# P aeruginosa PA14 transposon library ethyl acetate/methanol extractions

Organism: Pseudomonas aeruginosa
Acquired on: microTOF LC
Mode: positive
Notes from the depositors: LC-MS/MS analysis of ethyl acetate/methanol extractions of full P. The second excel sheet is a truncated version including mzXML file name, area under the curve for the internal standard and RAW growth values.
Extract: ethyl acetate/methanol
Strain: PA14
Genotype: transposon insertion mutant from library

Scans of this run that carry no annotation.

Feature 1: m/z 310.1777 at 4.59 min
224.106 (18), 212.115 (17), 197.074 (14), 185.084 (23), 184.073 (100), 174.055 (12), 172.075 (21), 162.054 (11), 158.058 (18), 124.037 (11)

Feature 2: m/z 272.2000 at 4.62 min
272.200 (100), 270.185 (40), 186.091 (8), 185.083 (20), 184.076 (23), 175.062 (14), 173.081 (6), 172.075 (12), 160.070 (6), 159.069 (28)

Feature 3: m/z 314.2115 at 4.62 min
314.210 (100), 296.203 (18), 196.075 (15), 185.083 (18), 184.076 (60), 175.061 (21), 172.074 (39), 160.076 (18), 159.069 (32), 158.062 (29)

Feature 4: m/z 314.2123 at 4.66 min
314.212 (100), 198.090 (10), 185.082 (10), 184.074 (19), 173.078 (9), 172.075 (37), 162.053 (15), 160.075 (11), 159.068 (59), 158.061 (17)

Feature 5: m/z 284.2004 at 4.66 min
284.201 (100), 198.089 (27), 188.069 (31), 186.058 (37), 185.080 (22), 184.073 (42), 175.063 (72), 172.075 (33), 159.068 (48), 146.060 (52)

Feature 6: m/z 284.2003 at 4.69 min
284.200 (69), 188.074 (15), 186.056 (74), 184.073 (50), 176.070 (13), 175.061 (100), 172.077 (19), 162.053 (17), 159.068 (46), 146.059 (20)

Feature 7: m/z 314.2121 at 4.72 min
314.211 (100), 296.199 (11), 196.076 (10), 185.080 (13), 184.075 (30), 175.062 (17), 172.074 (26), 162.054 (12), 159.068 (67), 158.058 (11)

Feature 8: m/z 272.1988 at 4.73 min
272.200 (100), 270.187 (37), 198.092 (8), 188.072 (8), 186.082 (13), 185.080 (22), 184.074 (31), 175.061 (35), 172.074 (32), 159.067 (49)

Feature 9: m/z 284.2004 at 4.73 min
284.201 (100), 198.089 (16), 188.069 (22), 186.053 (94), 185.081 (20), 184.077 (42), 175.063 (50), 174.062 (14), 172.075 (25), 159.068 (38)

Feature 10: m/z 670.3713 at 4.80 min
537.215 (27), 527.318 (24), 503.240 (18), 381.261 (78), 333.101 (18), 315.103 (100), 245.029 (25), 211.132 (26), 153.124 (32), 85.029 (21)

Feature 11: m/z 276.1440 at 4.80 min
274.180 (100), 273.202 (8), 211.029 (7), 202.087 (8), 188.068 (7), 176.064 (16), 175.062 (81), 172.079 (7), 147.066 (11), 146.056 (9)

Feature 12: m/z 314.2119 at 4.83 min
314.209 (100), 296.197 (10), 186.089 (9), 184.076 (18), 183.069 (9), 175.062 (9), 172.076 (29), 162.058 (9), 159.066 (58), 158.058 (10)

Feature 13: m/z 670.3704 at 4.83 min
561.294 (40), 537.226 (31), 503.243 (52), 409.168 (30), 381.259 (100), 331.142 (28), 315.101 (95), 177.007 (27), 129.057 (31), 85.025 (38)

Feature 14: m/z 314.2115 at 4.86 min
314.211 (100), 296.197 (11), 199.091 (11), 198.090 (13), 196.073 (12), 185.083 (16), 184.075 (17), 172.077 (13), 160.075 (11), 159.068 (22)

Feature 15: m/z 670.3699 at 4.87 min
527.330 (29), 503.251 (46), 391.163 (24), 382.267 (21), 381.258 (78), 333.113 (21), 317.129 (19), 315.106 (100), 245.031 (19), 211.132 (22)

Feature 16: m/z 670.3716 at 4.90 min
537.224 (32), 527.317 (44), 503.247 (40), 409.179 (31), 382.253 (25), 381.262 (100), 315.106 (56), 203.026 (27), 185.013 (29), 85.032 (54)

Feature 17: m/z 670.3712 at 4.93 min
527.315 (57), 409.164 (36), 381.256 (100), 373.151 (34), 315.105 (98), 263.118 (32), 263.043 (35), 245.033 (52), 211.130 (37), 158.993 (34)

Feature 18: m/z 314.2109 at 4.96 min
314.212 (100), 312.230 (25), 198.090 (29), 188.070 (14), 184.073 (23), 175.062 (32), 174.054 (8), 172.075 (12), 159.067 (41), 146.058 (8)

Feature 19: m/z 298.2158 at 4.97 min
298.216 (100), 296.200 (9), 210.087 (5), 198.094 (10), 186.094 (6), 185.082 (10), 184.074 (30), 183.068 (6), 172.075 (13), 159.068 (35)

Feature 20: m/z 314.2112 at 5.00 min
314.209 (100), 312.229 (19), 198.090 (19), 188.067 (10), 184.075 (18), 175.062 (24), 174.052 (9), 172.074 (18), 162.055 (10), 159.067 (25)

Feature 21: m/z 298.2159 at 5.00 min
298.215 (100), 214.120 (2), 198.090 (5), 186.087 (6), 185.080 (10), 184.077 (28), 173.080 (2), 172.074 (21), 168.080 (2), 159.069 (20)

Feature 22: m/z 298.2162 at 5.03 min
298.214 (100), 198.091 (3), 186.088 (7), 185.081 (19), 184.074 (30), 173.080 (4), 172.074 (19), 168.082 (4), 160.072 (4), 159.067 (23)

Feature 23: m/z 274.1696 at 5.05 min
272.193 (80), 230.176 (24), 226.104 (22), 200.067 (39), 188.072 (31), 186.057 (45), 177.072 (25), 175.065 (100), 160.071 (23), 147.064 (22)

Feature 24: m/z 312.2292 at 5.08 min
312.231 (66), 310.216 (32), 245.104 (49), 189.077 (45), 188.068 (92), 184.076 (32), 175.062 (100), 159.065 (52), 147.065 (53), 146.063 (60)

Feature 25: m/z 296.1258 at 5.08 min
212.114 (5), 198.090 (11), 187.089 (4), 186.088 (20), 185.083 (63), 184.075 (100), 183.068 (5), 172.076 (18), 168.077 (9), 159.065 (30)

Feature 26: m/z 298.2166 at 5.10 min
298.217 (100), 198.091 (4), 186.090 (6), 185.083 (21), 184.075 (32), 173.082 (5), 172.075 (16), 168.082 (4), 160.067 (2), 159.067 (25)

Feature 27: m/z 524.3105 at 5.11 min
381.261 (100), 357.187 (68), 317.121 (29), 297.272 (19), 287.107 (23), 263.045 (18), 245.104 (27), 223.820 (18), 211.130 (54), 185.011 (18)

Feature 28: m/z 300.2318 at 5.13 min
300.233 (100), 298.216 (41), 186.087 (5), 185.083 (9), 184.075 (14), 173.080 (4), 172.075 (17), 168.078 (2), 160.073 (5), 159.068 (28)

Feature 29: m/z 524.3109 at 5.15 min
415.243 (28), 381.260 (85), 357.187 (100), 331.138 (19), 305.130 (28), 287.114 (25), 263.109 (27), 263.043 (48), 227.098 (17), 211.130 (31)

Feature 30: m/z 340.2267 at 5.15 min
340.230 (100), 263.118 (17), 238.116 (22), 214.084 (17), 198.089 (41), 184.072 (32), 172.076 (17), 160.072 (21), 159.068 (32), 158.057 (22)

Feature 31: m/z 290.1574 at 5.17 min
288.196 (100), 263.114 (2), 245.104 (3), 203.080 (2), 189.075 (2), 188.070 (9), 186.083 (2), 176.071 (4), 175.063 (34), 147.067 (5)

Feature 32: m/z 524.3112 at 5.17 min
415.227 (26), 409.168 (45), 397.217 (20), 381.258 (100), 357.189 (82), 305.124 (20), 263.121 (32), 227.092 (23), 211.130 (48), 185.012 (26)

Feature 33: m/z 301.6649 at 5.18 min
299.224 (52), 286.178 (30), 185.074 (21), 184.077 (24), 175.063 (69), 173.086 (20), 172.072 (61), 160.075 (31), 159.071 (100), 142.997 (17)

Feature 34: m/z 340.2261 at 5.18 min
324.235 (31), 245.104 (48), 212.108 (45), 196.073 (31), 186.089 (27), 184.076 (31), 172.077 (45), 162.054 (35), 160.072 (56), 159.066 (100)

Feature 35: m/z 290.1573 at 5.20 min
288.196 (100), 263.114 (3), 245.105 (6), 227.095 (2), 188.069 (10), 176.065 (7), 175.062 (34), 147.066 (6), 146.061 (3)

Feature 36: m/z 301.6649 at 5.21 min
299.218 (100), 212.235 (30), 209.080 (48), 202.071 (33), 186.094 (30), 175.059 (93), 172.068 (39), 160.952 (34), 159.065 (45), 127.108 (29)

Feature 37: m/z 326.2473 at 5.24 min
326.249 (100), 324.230 (58), 199.095 (8), 198.093 (19), 186.087 (8), 185.083 (26), 184.075 (19), 173.082 (14), 172.075 (41), 159.068 (29)

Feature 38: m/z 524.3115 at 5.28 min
433.246 (25), 415.233 (26), 381.262 (100), 357.189 (97), 305.128 (27), 287.116 (29), 263.114 (50), 245.106 (47), 211.132 (79), 171.136 (25)

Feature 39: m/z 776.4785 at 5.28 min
755.505 (17), 562.290 (24), 561.296 (100), 544.285 (17), 543.283 (41), 409.174 (31), 391.157 (15), 331.142 (16), 305.127 (19), 171.135 (16)

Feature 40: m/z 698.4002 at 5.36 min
555.346 (40), 503.237 (30), 409.293 (100), 315.099 (80), 263.044 (60), 245.031 (30), 221.035 (33), 211.133 (48), 199.173 (42), 85.029 (36)

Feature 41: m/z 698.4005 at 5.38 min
555.354 (80), 503.244 (44), 409.290 (99), 409.171 (27), 391.168 (27), 315.111 (100), 199.164 (30), 185.014 (46), 158.993 (40), 85.032 (33)

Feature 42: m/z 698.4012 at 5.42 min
555.563 (34), 555.339 (43), 537.230 (28), 519.321 (40), 409.286 (76), 369.742 (35), 329.059 (30), 320.000 (36), 315.102 (100), 177.005 (28)

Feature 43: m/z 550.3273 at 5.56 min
409.181 (27), 407.277 (100), 357.191 (51), 351.035 (16), 287.106 (19), 253.114 (23), 221.119 (18), 219.133 (15), 211.129 (50), 179.020 (15)

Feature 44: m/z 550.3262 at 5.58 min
407.278 (100), 357.185 (68), 349.160 (13), 305.131 (17), 271.119 (20), 263.054 (13), 211.129 (31), 185.005 (12), 169.049 (15), 161.122 (13)

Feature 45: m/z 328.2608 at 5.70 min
326.248 (100), 291.147 (12), 273.138 (36), 231.089 (11), 221.104 (14), 203.025 (16), 185.085 (20), 184.076 (20), 172.075 (18), 159.070 (27)

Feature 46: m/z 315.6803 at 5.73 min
302.171 (27), 189.073 (33), 188.074 (62), 177.990 (27), 177.073 (29), 175.063 (100), 174.060 (40), 160.072 (28), 147.067 (47), 146.060 (41)

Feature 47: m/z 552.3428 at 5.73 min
409.296 (93), 385.227 (35), 357.186 (100), 305.141 (20), 239.165 (29), 221.034 (20), 211.129 (49), 181.150 (24), 153.133 (21), 120.051 (20)

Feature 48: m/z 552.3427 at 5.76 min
461.278 (15), 443.265 (16), 409.295 (100), 357.186 (40), 331.142 (15), 315.138 (15), 305.131 (17), 273.136 (16), 239.159 (25), 211.128 (35)

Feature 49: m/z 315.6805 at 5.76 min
305.048 (23), 273.143 (18), 188.071 (97), 186.056 (26), 183.060 (19), 176.067 (28), 175.061 (100), 172.079 (16), 147.067 (21), 146.060 (35)

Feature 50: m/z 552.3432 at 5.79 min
437.213 (24), 409.293 (100), 409.183 (21), 385.225 (25), 357.189 (62), 333.154 (23), 273.136 (18), 239.157 (25), 211.130 (74), 85.027 (21)

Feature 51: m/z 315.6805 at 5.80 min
273.129 (14), 263.072 (14), 189.079 (21), 188.072 (27), 186.057 (23), 175.060 (100), 160.034 (16), 146.062 (72), 133.025 (32), 116.984 (18)

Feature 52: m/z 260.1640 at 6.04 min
260.164 (100), 258.150 (4), 188.071 (10), 186.056 (9), 176.064 (9), 175.062 (24), 172.076 (5), 147.069 (9), 146.058 (5), 132.041 (3)

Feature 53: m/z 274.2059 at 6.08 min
259.182 (30), 258.187 (98), 245.100 (26), 232.941 (34), 203.068 (24), 188.069 (53), 176.068 (25), 175.059 (35), 172.075 (34), 159.072 (100)

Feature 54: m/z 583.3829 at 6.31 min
583.378 (53), 437.308 (31), 394.367 (16), 386.209 (16), 385.226 (25), 369.357 (29), 368.351 (100), 312.304 (17), 311.289 (43), 187.057 (18)

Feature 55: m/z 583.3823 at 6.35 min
583.379 (30), 437.321 (14), 428.284 (14), 385.209 (14), 377.182 (12), 370.362 (12), 369.354 (27), 368.351 (100), 311.294 (31), 115.041 (26)

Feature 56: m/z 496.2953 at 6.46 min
496.295 (100), 396.375 (5), 384.346 (7), 354.340 (5), 331.213 (7), 300.080 (12), 297.074 (5), 276.100 (8), 175.060 (6), 123.115 (7)

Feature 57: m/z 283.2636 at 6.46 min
240.732 (6), 201.096 (12), 200.070 (7), 198.090 (6), 188.069 (21), 186.053 (100), 175.061 (17), 174.056 (12), 146.063 (12), 130.064 (5)

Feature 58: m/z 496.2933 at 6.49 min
496.294 (100), 494.764 (5), 494.371 (6), 486.434 (5), 478.273 (5), 396.381 (9), 323.211 (7), 288.198 (6), 241.155 (6), 218.003 (7)

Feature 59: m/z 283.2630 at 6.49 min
226.100 (19), 215.104 (11), 200.067 (21), 188.071 (19), 186.054 (100), 184.070 (11), 175.063 (33), 146.065 (12), 120.058 (16), 107.061 (10)

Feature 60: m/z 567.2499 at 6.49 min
567.250 (23), 312.191 (13), 307.826 (10), 295.065 (11), 294.060 (100), 286.172 (13), 266.063 (10), 234.051 (9), 123.115 (9), 95.092 (9)
